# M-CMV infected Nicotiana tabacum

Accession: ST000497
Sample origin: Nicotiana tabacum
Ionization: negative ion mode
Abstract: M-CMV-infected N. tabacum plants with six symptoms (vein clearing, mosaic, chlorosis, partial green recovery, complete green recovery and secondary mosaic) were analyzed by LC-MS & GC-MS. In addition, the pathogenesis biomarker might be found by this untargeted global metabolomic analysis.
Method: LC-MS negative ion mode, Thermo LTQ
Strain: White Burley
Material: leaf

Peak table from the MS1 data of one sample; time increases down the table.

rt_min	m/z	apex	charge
3.67	821.3	2.9e5	1
3.67	843.3	8.5e3	1
3.69	698.4	1.0e4	1
3.73	819.4	7.2e3	-
3.76	803.3	1.3e4	1
3.77	938.2	2.1e4	1
3.78	587.4	6.3e3	-
3.81	821.2	1.4e4	1
3.82	803.4	1.6e4	1
3.83	835.4	1.4e5	1
3.86	369.0	1.8e4	1
3.91	805.4	1.8e4	1
3.96	413.2	1.9e4	1
3.96	803.3	8.4e3	1
3.96	357.1	1.0e4	1
3.97	601.4	7.7e3	1
4.00	819.3	2.2e4	1
4.00	289.2	8.3e3	1
4.00	92.3	1.2e4	-
4.03	291.2	7.9e3	1
4.04	371.2	1.9e4	1
4.08	242.2	4.5e4	1
4.08	470.4	6.3e3	-
4.16	827.4	1.4e4	1
4.16	472.4	7.2e3	1
4.16	470.4	6.5e3	-
4.16	158.1	2.2e6	1
4.16	805.4	5.4e5	1
4.16	402.2	1.0e4	-
4.16	317.2	8.1e3	-
4.17	157.3	3.9e5	-
4.18	327.3	1.1e6	1
4.18	655.0	5.3e4	1
4.18	363.1	1.3e4	1
4.18	349.2	1.2e4	1
4.18	411.0	7.3e3	1
4.18	677.5	7.1e3	1
4.19	92.9	4.5e4	-
4.19	155.3	1.8e4	-
4.19	849.1	1.2e4	-
4.20	803.4	1.2e4	-
4.21	275.2	9.8e3	1
4.23	203.1	6.5e3	-
4.24	321.1	6.3e3	1
4.25	333.3	1.6e4	1
4.26	403.4	8.4e3	1
4.27	173.0	1.9e4	1
4.28	821.4	6.3e3	1
4.29	835.4	1.9e4	1
4.30	329.3	1.4e4	1
4.30	399.2	9.2e3	1
4.31	967.4	6.3e3	1
4.35	92.3	1.2e4	-
4.41	329.3	4.0e5	1
4.41	351.2	6.6e3	1
4.43	803.4	3.7e5	1
4.43	825.4	1.3e4	1
4.44	401.2	6.6e3	-
4.45	327.3	7.3e3	-
4.46	329.3	6.6e4	1
4.46	353.3	6.4e4	1
4.52	456.4	1.1e4	1
4.54	311.2	2.8e4	-
4.56	771.5	8.6e3	1
4.57	325.3	8.3e3	1
4.57	329.3	6.3e3	-
4.58	349.2	1.2e4	1
4.61	92.2	9.0e3	-
4.61	341.2	7.8e3	1
4.62	309.1	2.8e4	1
4.63	579.3	1.2e4	1
4.64	197.1	1.3e4	-
4.67	309.2	4.2e4	1
4.69	555.3	1.0e4	1
4.74	187.1	2.3e4	1
4.75	715.0	3.0e4	1
4.75	333.3	8.4e3	1
4.76	293.1	2.5e5	1
4.76	587.0	1.3e4	1
4.76	377.0	1.1e4	1
4.77	569.0	1.2e4	1
4.78	305.2	7.0e3	1
4.83	447.3	1.3e4	1
4.85	311.3	1.3e4	1
4.86	501.4	9.5e3	1
4.88	287.3	7.2e3	-
4.89	197.1	4.9e4	1
4.89	483.1	3.8e4	1
4.89	505.3	8.3e3	1
4.90	309.2	4.2e4	-
4.90	311.3	2.4e4	-
4.90	423.3	8.5e3	1
4.91	325.3	6.3e3	1
4.91	315.2	1.9e4	1
4.93	309.2	5.8e4	1
4.93	759.4	6.7e3	1
4.94	503.4	2.1e4	1
4.94	106.9	1.2e4	-
4.95	291.2	1.7e4	1
4.95	277.2	9.8e3	1
